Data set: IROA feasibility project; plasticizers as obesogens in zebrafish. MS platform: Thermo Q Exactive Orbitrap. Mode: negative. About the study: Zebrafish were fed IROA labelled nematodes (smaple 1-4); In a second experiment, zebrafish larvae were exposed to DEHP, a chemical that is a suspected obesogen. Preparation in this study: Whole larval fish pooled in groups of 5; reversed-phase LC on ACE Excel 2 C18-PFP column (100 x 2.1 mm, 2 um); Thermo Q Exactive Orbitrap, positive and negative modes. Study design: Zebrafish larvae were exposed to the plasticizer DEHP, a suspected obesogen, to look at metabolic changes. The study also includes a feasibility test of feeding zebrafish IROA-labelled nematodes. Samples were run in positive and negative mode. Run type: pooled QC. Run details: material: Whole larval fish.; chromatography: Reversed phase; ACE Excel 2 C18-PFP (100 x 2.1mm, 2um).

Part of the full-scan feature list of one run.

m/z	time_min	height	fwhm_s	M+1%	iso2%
384.064	0.72	5.9e4	2	-	-
430.962	0.72	3.1e4	2	-	-
290.926	0.72	2.9e4	2	-	-
102.019	0.72	2.5e4	3	-	-
407.005	0.72	2.2e4	2	-	-
369.997	0.72	2.1e4	1	-	-
130.889	0.72	1.9e4	1	-	-
292.952	0.72	1.9e4	2	-	-
215.000	0.72	1.8e4	3	-	-
186.891	0.72	1.7e4	2	-	-
154.028	0.72	1.5e4	2	-	-
278.980	0.73	1.3e5	2	-	-
260.983	0.73	1.2e5	3	-	-
216.020	0.73	1.1e5	2	-	-
310.993	0.73	8.1e4	3	-	-
334.036	0.73	7.1e4	2	-	-
198.888	0.73	7.0e4	3	-	-
168.024	0.73	5.9e4	2	-	-
289.001	0.73	5.0e4	2	-	-
205.983	0.73	4.2e4	3	-	-
277.984	0.73	2.9e4	1	-	-
337.076	0.73	2.9e4	2	-	-
236.969	0.73	2.3e4	1	-	-
212.857	0.73	2.2e4	1	-	-
215.033	0.73	8.1e4	2	-	-
215.996	0.73	7.5e4	4	-	-
332.969	0.73	5.0e4	3	-	-
128.901	0.73	4.7e4	3	-	-
200.885	0.73	4.5e4	3	-	-
74.961	0.73	4.5e4	2	-	-
223.036	0.73	4.4e4	2	-	-
280.975	0.73	4.3e4	1	-	-
279.980	0.73	3.1e4	1	-	-
279.908	0.73	3.1e4	2	-	-
180.831	0.73	2.3e4	1	-	-
76.958	0.73	2.2e4	1	-	-
99.020	0.73	2.2e4	2	-	-
184.006	0.73	2.0e4	3	-	-
148.944	0.73	1.1e5	4	-	-
126.903	0.73	6.8e4	3	-	-
260.026	0.73	6.6e4	1	-	-
346.036	0.73	6.0e4	2	-	-
175.009	0.73	5.7e4	2	-	-
158.892	0.73	5.0e4	3	-	-
249.065	0.73	4.8e4	2	-	-
162.912	0.73	3.3e4	2	-	-
168.929	0.73	2.9e4	1	-	-
159.993	0.73	2.4e4	1	-	-
290.947	0.73	2.3e4	2	-	-
171.009	0.73	2.1e4	2	-	-
315.884	0.73	2.0e4	1	-	-
261.022	0.74	1.2e5	2	-	-
160.990	0.74	1.1e5	1	-	-
113.988	0.74	8.4e4	2	-	-
252.908	0.74	6.2e4	3	-	-
197.985	0.74	3.5e4	3	-	-
158.991	0.74	3.2e4	2	-	-
170.871	0.74	2.7e4	2	-	-
254.904	0.74	2.4e4	2	-	-
188.907	0.74	2.0e4	1	-	-
438.932	0.74	1.9e4	1	-	-
432.915	0.74	1.9e4	2	-	-
324.985	0.74	1.8e4	3	-	-
172.990	0.74	1.7e4	3	-	-
204.005	0.74	1.0e5	2	-	-
174.986	0.74	7.1e4	4	-	-
131.013	0.74	5.9e4	2	-	-
136.932	0.74	5.4e4	3	-	-
230.975	0.74	4.6e4	2	-	-
186.969	0.74	4.6e4	2	-	-
275.092	0.74	4.5e4	2	-	-
188.985	0.74	4.0e4	3	-	-
219.969	0.74	3.9e4	2	-	-
200.009	0.74	3.4e4	1	-	-
126.881	0.74	2.5e4	1	-	-
172.868	0.74	2.4e4	2	-	-
218.975	0.74	2.3e4	2	-	-
302.996	0.74	2.2e4	2	-	-
221.009	0.74	2.1e4	1	-	-
140.994	0.74	1.3e5	2	-	-
362.030	0.74	8.6e4	2	9	-
172.005	0.74	6.7e4	4	-	-
208.917	0.74	6.5e4	3	-	-
104.954	0.74	6.0e4	2	-	-
139.997	0.74	5.8e4	2	-	-
223.848	0.74	4.9e4	1	-	-
142.991	0.74	4.7e4	2	-	-
275.999	0.74	4.4e4	2	-	-
221.851	0.74	4.1e4	1	-	-
274.983	0.74	3.8e4	2	-	-
148.990	0.74	3.3e4	5	-	-
299.070	0.74	2.5e4	2	-	-
118.951	0.74	2.0e4	2	-	-
242.010	0.74	1.9e4	1	-	-
153.015	0.74	1.9e4	1	-	-
138.929	0.74	1.8e4	2	-	-
103.973	0.74	1.8e4	1	-	-
229.980	0.74	1.8e4	2	-	-
384.014	0.74	1.7e4	2	-	-
245.012	0.75	1.2e5	2	-	-
190.002	0.75	1.0e5	2	-	-
178.884	0.75	9.8e4	2	-	-
290.016	0.75	9.3e4	1	-	-
128.035	0.75	8.7e4	2	-	-
258.023	0.75	8.7e4	2	-	-
119.947	0.75	7.8e4	2	-	-
291.013	0.75	7.0e4	2	-	-
166.924	0.75	6.9e4	3	-	-
297.074	0.75	6.9e4	2	-	-
289.019	0.75	4.4e4	2	-	-
217.997	0.75	3.8e4	3	-	-
180.900	0.75	3.6e4	2	-	-
273.988	0.75	3.6e4	2	-	-
262.038	0.75	3.5e4	2	-	-
136.910	0.75	3.4e4	2	-	-
218.031	0.75	2.9e4	1	-	-
121.944	0.75	2.8e4	1	-	-
102.056	0.75	2.7e4	2	-	-
180.881	0.75	2.7e4	2	-	-
141.994	0.75	2.6e4	1	-	-
179.015	0.75	2.5e4	1	-	-
225.987	0.75	2.2e4	2	-	-
109.008	0.75	1.8e4	1	-	-
188.001	0.75	1.8e4	2	-	-
241.013	0.75	1.8e4	1	-	-
216.011	0.75	1.7e4	2	-	-
152.054	0.75	1.6e4	1	-	-
107.012	0.75	1.6e4	2	-	-
235.005	0.75	5.0e4	2	-	-
234.008	0.75	4.9e4	2	-	-
204.017	0.75	3.5e4	1	-	-
219.028	0.75	2.9e4	1	-	-
187.861	0.75	2.8e4	2	-	-
181.917	0.75	2.6e4	1	-	-
257.025	0.75	2.5e4	2	-	-
328.970	0.75	2.2e4	1	-	-
178.018	0.75	2.0e4	1	-	-
261.041	0.75	1.9e4	1	-	-
278.015	0.75	1.8e4	1	-	-
217.033	0.75	1.7e4	2	-	-
279.012	0.75	1.7e4	1	-	-
329.111	0.76	1.1e5	2	8	-
210.065	0.76	8.7e4	2	-	-
213.018	0.76	7.9e4	2	-	-
130.992	0.76	7.1e4	3	-	-
218.993	0.76	4.7e4	3	-	-
390.073	0.76	3.6e4	2	-	-
302.110	0.76	2.6e4	1	-	-
101.980	0.76	2.2e4	2	-	-
179.056	0.76	2.1e4	1	-	-
279.926	0.76	2.0e4	2	-	-
212.022	0.76	1.9e4	2	-	-
141.002	0.76	1.9e4	1	-	-
219.011	0.76	1.8e4	2	-	-
121.012	0.76	1.7e4	3	-	-
192.994	0.76	1.6e4	1	-	-
198.038	0.76	1.6e4	1	-	-
289.935	0.76	1.6e4	3	-	-
232.914	0.76	1.5e4	7	-	-
190.999	0.76	1.3e5	3	-	-
214.014	0.76	1.1e5	2	-	-
104.021	0.76	6.7e4	2	-	-
351.092	0.76	5.7e4	3	12	-
191.946	0.76	5.2e4	2	-	-
324.092	0.76	2.5e4	2	-	-
231.024	0.76	2.1e4	1	-	-
147.009	0.76	2.0e4	2	-	-
232.093	0.76	1.9e4	2	-	-
234.044	0.76	1.8e4	2	-	-
337.092	0.76	1.7e4	2	-	-
236.016	0.76	1.6e4	2	-	-
89.011	0.76	1.2e5	2	-	-
232.046	0.76	5.1e4	3	-	-
212.062	0.76	2.9e4	2	-	-
237.084	0.76	2.4e4	2	-	-
151.022	0.76	2.4e4	2	-	-
94.980	0.76	2.2e4	2	-	-
259.066	0.76	1.6e4	2	-	-
307.102	0.77	6.4e4	2	-	-
214.033	0.77	5.8e4	2	-	-
168.027	0.77	3.0e4	2	-	-
229.998	0.77	2.9e4	2	-	-
369.073	0.77	2.3e4	1	-	-
189.005	0.77	2.1e4	2	-	-
175.085	0.77	1.7e4	2	-	-
264.083	0.77	1.0e5	3	13	-
348.036	0.77	1.8e4	2	-	-
218.078	0.77	1.6e4	2	-	-
290.081	0.77	1.5e4	1	-	-
286.065	0.77	6.6e4	2	-	-
304.047	0.77	4.4e4	2	-	-
97.011	0.77	4.3e4	10	-	-
392.025	0.77	1.8e4	1	-	-
349.184	0.77	1.8e4	2	-	-
89.076	0.78	4.9e4	2	-	-
310.063	0.78	1.9e4	2	-	-
100.988	0.78	3.9e4	1	-	-
189.021	0.78	2.0e4	1	-	-
134.990	0.79	7.5e4	3	-	-
210.972	0.79	3.0e4	3	-	-
